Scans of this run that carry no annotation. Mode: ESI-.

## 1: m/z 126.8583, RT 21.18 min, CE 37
126.9052 (100)

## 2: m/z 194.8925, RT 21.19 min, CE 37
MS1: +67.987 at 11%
126.9051 (100), 194.8925 (4)

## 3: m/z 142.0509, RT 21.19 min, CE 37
52.3125 (92), 65.7257 (93), 72.0430 (100)

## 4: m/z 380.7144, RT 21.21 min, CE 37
126.9051 (100), 380.7148 (12)

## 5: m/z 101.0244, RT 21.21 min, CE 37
84.9513 (100)

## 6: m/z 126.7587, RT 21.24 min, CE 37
126.9051 (100)

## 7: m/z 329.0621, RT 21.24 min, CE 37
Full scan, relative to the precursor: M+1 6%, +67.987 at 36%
126.9053 (73), 135.0355 (8), 150.0174 (11), 209.7778 (8), 239.0845 (13), 329.0615 (100)

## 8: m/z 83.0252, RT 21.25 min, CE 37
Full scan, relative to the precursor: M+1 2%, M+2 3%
50.5349 (3), 52.0677 (3), 54.6191 (2), 58.3453 (3), 83.0251 (100)

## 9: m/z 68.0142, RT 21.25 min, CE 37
50.0034 (86), 53.4947 (3), 68.0143 (100)

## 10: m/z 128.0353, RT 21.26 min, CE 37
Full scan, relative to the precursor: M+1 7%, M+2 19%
57.8318 (9), 72.7177 (12), 76.3669 (9), 88.3843 (8), 92.2628 (8), 94.7735 (8), 111.2503 (10), 115.4883 (8), 128.0351 (100)

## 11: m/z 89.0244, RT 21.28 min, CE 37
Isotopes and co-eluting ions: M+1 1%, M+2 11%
54.8740 (47), 58.7315 (45), 61.0758 (52), 72.3464 (100)

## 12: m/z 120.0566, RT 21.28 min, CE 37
53.9678 (10), 60.0547 (11), 120.0569 (100)

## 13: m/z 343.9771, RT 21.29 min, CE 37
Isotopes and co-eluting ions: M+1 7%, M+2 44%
58.0241 (6), 98.9491 (100), 317.3557 (7)

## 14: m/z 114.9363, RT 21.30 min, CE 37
72.3579 (9), 75.7559 (5), 102.0457 (5), 104.1415 (5), 114.9363 (100)

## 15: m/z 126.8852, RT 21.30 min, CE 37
126.9050 (100), 127.0491 (1)

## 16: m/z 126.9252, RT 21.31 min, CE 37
126.9050 (100), 127.0516 (1)

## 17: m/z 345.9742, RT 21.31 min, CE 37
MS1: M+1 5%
100.9461 (100), 117.0686 (14), 124.0148 (17), 130.1721 (16), 279.3511 (16)

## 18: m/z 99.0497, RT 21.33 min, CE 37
82.9541 (100)

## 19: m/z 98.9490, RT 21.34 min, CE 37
82.9542 (4), 98.9490 (100)

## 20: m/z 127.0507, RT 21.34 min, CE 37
126.9050 (100)

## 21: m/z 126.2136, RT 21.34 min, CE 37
60.1881 (66), 60.2954 (76), 61.7719 (68), 106.0759 (100)

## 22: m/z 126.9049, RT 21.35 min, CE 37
126.9051 (100)

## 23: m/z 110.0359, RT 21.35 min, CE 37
52.1151 (90), 58.0296 (87), 65.8681 (82), 72.1626 (100), 86.0681 (97), 89.4916 (84), 89.6840 (95)

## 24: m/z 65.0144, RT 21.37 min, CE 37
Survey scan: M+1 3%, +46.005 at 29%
64.0067 (6), 65.0144 (100)

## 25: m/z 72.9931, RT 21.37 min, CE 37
65.0427 (27), 72.9933 (100)

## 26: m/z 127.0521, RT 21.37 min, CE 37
126.9051 (100), 127.0515 (1)

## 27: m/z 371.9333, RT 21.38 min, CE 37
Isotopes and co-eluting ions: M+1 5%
126.9052 (100)

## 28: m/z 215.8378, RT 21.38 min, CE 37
64.1338 (5), 121.2818 (4), 126.9053 (52), 155.9998 (5), 215.8378 (100)

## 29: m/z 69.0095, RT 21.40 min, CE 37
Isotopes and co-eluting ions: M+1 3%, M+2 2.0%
50.6526 (3), 69.0095 (100)

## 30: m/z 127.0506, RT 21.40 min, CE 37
126.9051 (100), 127.0496 (1)

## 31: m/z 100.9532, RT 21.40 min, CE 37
84.9511 (100)

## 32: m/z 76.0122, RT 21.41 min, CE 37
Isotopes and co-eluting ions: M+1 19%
60.5886 (9), 76.0121 (100)

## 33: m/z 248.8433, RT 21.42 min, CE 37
98.9491 (100), 112.9857 (7), 126.9053 (9), 248.8438 (18)

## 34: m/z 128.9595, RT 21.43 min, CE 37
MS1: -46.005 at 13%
64.2792 (100), 78.3298 (100), 87.2011 (89), 91.7609 (88), 94.2819 (84)

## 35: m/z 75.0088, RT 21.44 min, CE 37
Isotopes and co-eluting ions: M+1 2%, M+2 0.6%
72.9932 (8), 75.0087 (100)

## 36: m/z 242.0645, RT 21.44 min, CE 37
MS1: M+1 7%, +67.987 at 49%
53.0114 (8), 87.0367 (8), 100.0265 (8), 102.0561 (100), 170.0439 (14), 174.0770 (18), 217.9964 (7)

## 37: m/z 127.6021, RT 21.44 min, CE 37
50.5220 (84), 52.0407 (80), 53.5253 (82), 56.2928 (80), 101.1572 (82), 104.5722 (72), 113.4641 (100)

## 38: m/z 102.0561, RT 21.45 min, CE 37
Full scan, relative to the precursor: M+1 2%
59.3475 (49), 68.3861 (59), 72.3717 (73), 102.0558 (100)

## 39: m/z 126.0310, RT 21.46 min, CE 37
55.0301 (18), 56.5487 (15), 63.4879 (18), 72.3548 (33), 87.4649 (18), 112.1329 (18), 126.0308 (100)

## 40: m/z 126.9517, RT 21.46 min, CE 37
126.9050 (100), 127.0496 (1)

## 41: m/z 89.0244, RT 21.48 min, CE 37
64.1315 (10), 69.2043 (10), 72.0744 (16), 74.1456 (9), 83.9791 (8), 89.0245 (100)

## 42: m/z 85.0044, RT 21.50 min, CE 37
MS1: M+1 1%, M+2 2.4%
57.9932 (7), 72.0890 (2), 85.0044 (100)

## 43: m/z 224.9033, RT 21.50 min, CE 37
51.2014 (3), 84.4260 (4), 126.9052 (100), 181.0610 (5), 188.3012 (4)

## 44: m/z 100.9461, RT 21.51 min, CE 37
70.9823 (1), 84.9513 (4), 100.9462 (100)

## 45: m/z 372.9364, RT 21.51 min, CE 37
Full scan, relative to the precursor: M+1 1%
52.2546 (3), 55.1638 (3), 56.7388 (3), 64.6458 (3), 71.1071 (15), 81.4593 (3), 97.8295 (3), 106.7279 (3), 109.5687 (3), 126.9052 (100), 195.8582 (3), 208.5601 (3), 297.3743 (4)

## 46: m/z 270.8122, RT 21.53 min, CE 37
126.9051 (100)

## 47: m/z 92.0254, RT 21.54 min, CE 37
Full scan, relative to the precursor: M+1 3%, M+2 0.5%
65.0144 (100), 92.0254 (23)

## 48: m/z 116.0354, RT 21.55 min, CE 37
50.9570 (8), 75.7954 (8), 83.6950 (9), 89.0147 (100), 108.6723 (8)

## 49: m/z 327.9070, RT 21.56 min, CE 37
126.9052 (100), 128.0358 (5), 150.0176 (7), 167.0444 (7), 181.0604 (8), 207.0387 (5), 221.0550 (3), 238.0811 (8), 250.0811 (4), 253.0277 (6), 294.0703 (9)

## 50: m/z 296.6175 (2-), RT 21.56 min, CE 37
63.9492 (5), 67.3723 (5), 71.9844 (13), 71.9878 (6), 79.9575 (5), 96.9600 (13), 104.1638 (5), 190.2180 (5), 296.6178 (100)

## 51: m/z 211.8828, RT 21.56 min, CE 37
61.9882 (3), 70.9530 (3), 126.9052 (100), 211.8825 (6)

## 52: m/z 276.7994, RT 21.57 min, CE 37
126.9051 (100), 276.7996 (87)

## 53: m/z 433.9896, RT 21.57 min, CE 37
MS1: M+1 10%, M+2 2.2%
70.9055 (5), 126.9052 (100), 143.0464 (2), 306.0776 (6)

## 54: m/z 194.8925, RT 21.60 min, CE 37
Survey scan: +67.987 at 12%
70.7321 (5), 126.9050 (100)

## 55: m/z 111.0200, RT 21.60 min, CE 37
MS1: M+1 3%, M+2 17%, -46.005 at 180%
64.0191 (100), 107.4013 (61), 111.0198 (86)

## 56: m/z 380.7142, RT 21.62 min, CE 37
126.9051 (100), 380.7151 (12)

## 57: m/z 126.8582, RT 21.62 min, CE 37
126.9051 (100)

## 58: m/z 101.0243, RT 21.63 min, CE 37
84.9512 (100)

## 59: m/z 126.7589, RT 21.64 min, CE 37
126.9052 (100)

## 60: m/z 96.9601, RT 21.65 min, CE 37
78.9591 (11), 79.9578 (5), 88.4800 (4), 91.5169 (4), 96.9602 (100)

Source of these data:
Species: Mus musculus
Instrument: Thermo Q Exactive Plus Orbitrap
Study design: Primary hepatocytes from GLS2 knockout and wild-type mice were compared after a glutamine-free period and 60 min of glutamine resupply. The aim was to find metabolite features altered by GLS2 loss and to test a retention time prediction model for identifying them.
Run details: genotype: GLS2 knockout; time: 60 min after glutamine; material: primary hepatocytes; treatment: 5 mM glutamine resupply after glutamine-free medium; chromatography: Other; HILICpak VT50 2D column (150 mm x 2.0 mm, 5 µm particle size, Shodex, Japan)
Project: GLS2KO vs WT mouse hepatocytes
Repository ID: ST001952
